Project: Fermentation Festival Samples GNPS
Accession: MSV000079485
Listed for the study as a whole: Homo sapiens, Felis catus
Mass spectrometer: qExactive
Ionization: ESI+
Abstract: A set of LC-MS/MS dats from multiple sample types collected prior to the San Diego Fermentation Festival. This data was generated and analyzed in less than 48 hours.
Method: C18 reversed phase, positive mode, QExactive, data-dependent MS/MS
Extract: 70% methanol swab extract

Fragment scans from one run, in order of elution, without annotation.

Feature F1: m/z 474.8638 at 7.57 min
102.0677 237
107.0860 41
109.1014 47
117.0913 41
124.0807 150
133.0859 999
177.1117 199
307.1092 132

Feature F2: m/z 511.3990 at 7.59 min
107.0858 195
109.1014 184
123.1170 76
125.0961 999
135.0803 77
153.0905 72
171.1013 154
189.1119 460
227.1274 130
511.3990 150

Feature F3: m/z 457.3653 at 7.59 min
107.0858 267
109.1013 482
121.1016 247
123.1169 315
135.1169 239
219.1740 324
287.2364 705
301.2514 267
439.3555 389
457.3671 999

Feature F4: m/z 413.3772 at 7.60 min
145.1010 224
147.1166 291
159.1167 865
161.1323 460
173.1323 361
187.1478 210
199.1479 247
213.1635 330
255.2102 290
395.3666 999

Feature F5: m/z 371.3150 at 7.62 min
101.0600 544
111.0443 825
129.0547 999
147.0650 314

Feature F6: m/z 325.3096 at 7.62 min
107.0858 662
109.1014 594
121.1012 651
125.0961 655
135.1167 781
139.1116 736
149.1323 999
153.1272 690
163.1479 690
177.1637 512

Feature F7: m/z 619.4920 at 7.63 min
321.2395 394
335.1827 26
339.2485 22
601.4803 349
619.4870 999

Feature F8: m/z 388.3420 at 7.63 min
101.0600 341
111.0443 640
129.0546 999
147.0650 500

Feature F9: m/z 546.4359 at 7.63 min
123.1166 70
125.0960 536
171.1011 162
189.1120 367
227.1276 999
245.1371 376
341.3038 421
355.3195 72
409.8875 48
511.3994 488

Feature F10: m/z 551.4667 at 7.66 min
107.0859 367
109.1014 852
119.0854 367
121.1012 503
123.1169 335
135.1169 354
137.0961 474
249.2208 358
277.2158 999
295.2269 486

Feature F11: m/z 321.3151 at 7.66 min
107.0860 88
109.1014 621
111.1171 489
121.1011 268
123.1168 252
135.1170 372
137.1316 137
149.1323 243
303.3040 612
321.3148 999

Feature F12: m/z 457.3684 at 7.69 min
107.0858 452
109.1014 739
121.1012 510
123.1169 404
135.1168 349
161.1321 401
175.1477 348
311.2727 460
405.3504 537
423.3615 999

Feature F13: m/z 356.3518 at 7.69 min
100.0761 375
107.0856 419
109.1014 729
111.0807 481
111.1170 999
114.0915 491
121.1012 609
135.1167 671
149.1324 518
338.3411 561

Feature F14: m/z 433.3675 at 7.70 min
107.0859 536
109.1013 482
147.1165 405
179.1062 532
207.1381 645
221.1530 517
233.1533 584
261.1848 734
275.1997 596
415.3567 999

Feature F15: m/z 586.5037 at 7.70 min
109.1014 320
121.1013 222
125.0962 237
133.1009 160
149.1324 151
151.1114 231
161.1322 204
189.1119 165
277.2156 999
295.2262 418

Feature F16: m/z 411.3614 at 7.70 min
109.1013 154
157.1010 343
159.1166 213
197.1322 135
199.1478 142
211.1478 188
239.1790 122
253.1946 216
393.3510 999
411.3624 854

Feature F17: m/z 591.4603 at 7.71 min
317.2085 66
319.2263 18
335.2186 345
411.3611 105
573.4482 34
591.4603 999

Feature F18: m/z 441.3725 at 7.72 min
107.0858 422
109.1013 755
121.1011 590
123.1168 470
135.1167 573
161.1321 407
231.2102 383
405.3505 504
423.3619 768
441.3764 999

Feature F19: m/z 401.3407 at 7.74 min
107.0858 176
109.1014 160
121.1013 233
123.1169 107
135.1167 826
149.1322 203
163.1479 327
177.1635 210
275.2728 999
401.3408 591

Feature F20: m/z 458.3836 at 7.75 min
109.1014 173
111.1165 92
115.0755 121
123.1170 108
125.0597 999
125.1324 49
137.1328 40
143.0701 714
281.2833 85
440.4086 177

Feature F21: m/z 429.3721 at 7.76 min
109.1013 49
123.1168 33
135.1166 35
157.1009 36
159.1165 54
175.1114 95
253.1944 39
393.3506 121
411.3611 243
429.3718 999

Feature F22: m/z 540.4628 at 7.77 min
110.0966 108
120.0808 91
121.0649 122
126.0913 234
138.0912 999
139.0751 183
156.1017 741
174.1123 300
522.4508 564
540.4625 375

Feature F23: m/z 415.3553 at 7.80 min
109.1014 369
145.1008 275
147.1165 272
159.1165 330
175.1114 473
229.1583 290
257.1894 378
379.3359 380
397.3450 999
415.3549 269

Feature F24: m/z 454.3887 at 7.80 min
154.1223 60
155.1063 90
196.1329 128
406.3672 155
418.3674 93
436.3776 999

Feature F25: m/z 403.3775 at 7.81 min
107.0705 247
111.1169 112
129.0182 75
133.0858 894
151.0963 999
385.3464 80

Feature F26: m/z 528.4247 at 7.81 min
101.0600 159
121.1012 56
129.0546 104
149.0959 195
163.1114 161
167.1064 484
191.1063 349
209.1168 999
227.1272 74
493.3879 66

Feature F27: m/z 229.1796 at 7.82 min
103.0757 215
109.1012 47
117.0915 27
131.8239 20
137.1322 180
155.1429 458
173.1530 305
229.1789 999

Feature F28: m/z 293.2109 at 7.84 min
149.0957 57
151.1116 999
159.1166 49
163.1114 85
165.1269 41
177.1272 105
223.1331 64
275.1999 73
293.2103 132

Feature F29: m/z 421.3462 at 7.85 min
109.1013 63
121.1012 85
133.1010 42
159.1165 69
173.1322 270
175.1478 125
191.1790 84
199.1477 63
217.1583 999
421.3454 62

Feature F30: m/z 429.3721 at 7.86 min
109.1014 75
135.1165 55
147.1166 67
157.1010 72
159.1166 90
175.1115 104
253.1944 70
393.3506 175
411.3615 291
429.3719 999
